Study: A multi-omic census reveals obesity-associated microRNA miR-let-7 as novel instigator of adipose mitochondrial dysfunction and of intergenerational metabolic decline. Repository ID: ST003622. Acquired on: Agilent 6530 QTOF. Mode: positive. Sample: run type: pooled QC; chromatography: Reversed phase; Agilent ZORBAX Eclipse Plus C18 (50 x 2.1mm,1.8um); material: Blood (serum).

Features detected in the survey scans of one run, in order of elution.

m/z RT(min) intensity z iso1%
523.347 7.55 1.0e3 - -
655.381 7.55 1.0e3 - -
158.152 7.55 8.6e2 - -
636.464 7.55 7.7e2 - -
595.383 7.56 1.8e3 - -
147.983 7.56 1.0e3 - -
428.297 7.56 1.3e3 - -
916.408 7.56 1.1e3 - -
501.158 7.56 9.0e2 - -
1036.641 7.56 8.0e2 - -
901.428 7.57 1.0e3 - -
611.351 7.57 7.9e2 - -
227.123 7.57 1.6e3 - -
341.280 7.57 1.0e3 - -
406.205 7.58 1.4e3 - -
145.078 7.58 1.3e3 - -
121.140 7.58 9.3e2 - -
284.330 7.58 7.0e2 - -
551.352 7.58 1.8e3 1 39
547.400 7.58 1.5e3 - -
294.180 7.58 8.3e2 - -
341.354 7.58 6.8e2 - -
503.369 7.59 1.4e3 - -
158.963 7.59 1.0e3 - -
923.002 7.59 9.7e2 - -
147.075 7.59 7.8e2 - -
407.201 7.59 6.7e2 - -
375.250 7.59 3.0e3 - -
507.327 7.59 2.4e3 1 37
480.233 7.59 1.2e3 - -
567.326 7.59 7.0e2 - -
414.319 7.60 3.8e3 - -
502.374 7.60 3.4e3 - -
463.301 7.60 2.9e3 1 30
370.294 7.60 2.6e3 - -
415.316 7.60 1.3e3 - -
371.295 7.60 1.2e3 - -
376.246 7.60 1.0e3 - -
435.251 7.60 8.8e2 - -
229.270 7.60 7.4e2 - -
352.335 7.60 1.1e3 - -
145.110 7.61 7.4e2 - -
383.197 7.61 7.1e2 - -
443.306 7.62 1.8e3 - -
522.356 7.62 1.2e3 - -
385.289 7.62 9.3e2 - -
685.427 7.62 7.1e2 - -
360.338 7.62 7.1e2 - -
683.435 7.63 9.6e2 - -
122.096 7.64 1.2e3 - -
861.607 7.64 1.0e3 - -
496.333 7.64 7.6e2 - -
124.084 7.64 6.9e2 - -
844.510 7.65 1.4e3 - -
294.176 7.65 9.4e2 - -
64.081 7.65 8.4e2 - -
327.380 7.65 3.3e3 - -
342.371 7.65 1.3e3 - -
341.275 7.65 1.0e3 - -
800.490 7.66 9.6e2 1 62
340.358 7.67 1.7e3 - -
458.276 7.67 1.4e3 - -
417.297 7.67 1.3e3 - -
150.028 7.67 7.6e2 - -
121.139 7.67 1.1e3 - -
756.458 7.67 1.1e3 - -
339.271 7.67 9.1e2 - -
145.077 7.68 1.2e3 - -
383.200 7.68 8.5e2 - -
261.130 7.68 8.5e2 - -
901.437 7.69 1.4e3 - -
399.211 7.69 1.2e3 - -
522.587 7.69 7.0e2 - -
522.353 7.69 8.9e2 - -
362.926 7.69 7.8e2 - -
150.025 7.70 1.1e3 - -
923.004 7.70 9.2e2 - -
145.113 7.70 7.8e2 - -
294.179 7.70 7.1e2 - -
406.198 7.70 1.4e3 1 39
485.198 7.70 9.4e2 - -
422.321 7.71 1.9e3 - -
145.985 7.71 1.6e3 - -
352.335 7.71 1.0e3 - -
261.130 7.73 9.7e2 - -
685.430 7.73 8.0e2 1 58
915.408 7.74 3.9e3 1 46
447.339 7.74 1.6e3 - -
128.151 7.74 7.1e2 - -
184.983 7.74 1.2e3 - -
455.301 7.74 1.0e3 - -
226.950 7.75 2.6e3 - -
158.961 7.75 1.3e3 - -
294.176 7.75 1.0e3 - -
430.910 7.75 9.5e2 - -
150.027 7.75 8.2e2 - -
811.556 7.75 7.9e2 - -
107.966 7.77 7.2e2 - -
509.280 7.77 6.8e2 - -
391.278 7.78 1.1e3 - -
276.163 7.78 9.9e2 - -
501.162 7.78 9.5e2 - -
257.302 7.78 9.5e2 - -
100.155 7.79 1.2e3 - -
810.544 7.79 7.3e2 - -
997.675 7.79 7.0e2 - -
227.124 7.80 1.5e3 - -
480.232 7.80 1.1e3 - -
923.001 7.80 9.5e2 - -
251.045 7.80 3.0e3 - -
399.217 7.80 8.4e2 - -
360.341 7.80 7.1e2 - -
441.523 7.81 9.4e2 - -
362.923 7.81 9.3e2 - -
130.158 7.83 3.4e3 - -
447.343 7.83 1.9e3 - -
217.103 7.83 1.3e3 - -
294.176 7.83 8.7e2 - -
352.339 7.83 8.5e2 - -
471.265 7.83 7.8e2 - -
228.266 7.83 3.7e3 - -
103.130 7.83 8.4e2 - -
685.442 7.83 7.7e2 - -
485.187 7.84 1.2e3 - -
145.110 7.84 7.9e2 - -
468.390 7.84 1.9e3 - -
304.299 7.84 8.3e2 - -
469.383 7.84 6.9e2 - -
340.356 7.85 1.9e3 - -
276.167 7.85 1.3e3 - -
424.361 7.85 2.6e3 - -
512.411 7.85 1.7e3 - -
227.123 7.85 1.5e3 - -
943.983 7.85 1.2e3 - -
145.078 7.86 1.2e3 - -
195.123 7.86 8.6e2 - -
327.379 7.86 3.1e3 - -
429.314 7.86 2.1e3 - -
425.361 7.87 1.2e3 - -
732.539 7.87 1.0e3 - -
158.964 7.88 1.1e3 - -
122.092 7.88 1.1e3 - -
121.139 7.88 1.0e3 - -
386.292 7.88 8.7e2 - -
448.344 7.88 7.2e2 - -
331.208 7.88 6.9e2 - -
455.307 7.88 1.1e3 - -
485.193 7.88 1.1e3 - -
261.133 7.88 9.0e2 - -
151.097 7.88 7.8e2 - -
342.372 7.89 1.4e3 - -
436.188 7.89 1.3e3 - -
103.131 7.89 9.2e2 - -
501.159 7.89 7.4e2 - -
688.512 7.89 1.4e3 1 65
473.335 7.89 1.0e3 - -
328.380 7.89 7.6e2 - -
688.519 7.90 1.6e3 1 56
363.312 7.90 9.8e2 - -
273.164 7.90 9.3e2 - -
195.120 7.90 8.6e2 - -
124.087 7.90 8.4e2 - -
469.396 7.90 8.2e2 - -
430.315 7.90 7.6e2 - -
380.336 7.90 3.1e3 1 25
430.912 7.90 9.6e2 - -
693.476 7.90 7.0e2 - -
385.292 7.91 2.4e3 - -
406.203 7.91 1.6e3 1 40
417.295 7.91 1.2e3 1 26
413.241 7.91 1.1e3 - -
501.168 7.91 7.0e2 - -
722.508 7.91 9.5e2 - -
135.002 7.91 7.4e2 - -
878.487 7.91 7.0e2 - -
226.951 7.92 2.8e3 - -
900.428 7.92 7.1e2 - -
644.487 7.92 2.0e3 1 38
459.273 7.92 7.7e2 - -
64.081 7.92 7.4e2 - -
342.368 7.93 1.4e3 - -
605.419 7.93 8.7e2 - -
600.463 7.94 2.5e3 - -
158.964 7.95 1.0e3 - -
664.449 7.95 7.9e2 - -
899.419 7.95 7.9e2 - -
304.300 7.95 6.9e2 - -
556.438 7.95 4.1e3 1 30
443.301 7.95 1.9e3 - -
561.389 7.95 1.0e3 - -
128.149 7.95 8.5e2 - -
65.019 7.95 8.4e2 - -
261.133 7.95 8.0e2 - -
256.298 7.96 3.9e3 - -
122.051 7.96 1.7e3 - -
427.243 7.97 1.9e3 - -
517.362 7.97 1.2e3 - -
127.109 7.97 7.3e2 - -
501.159 7.97 9.1e2 - -
143.032 7.98 1.9e3 - -
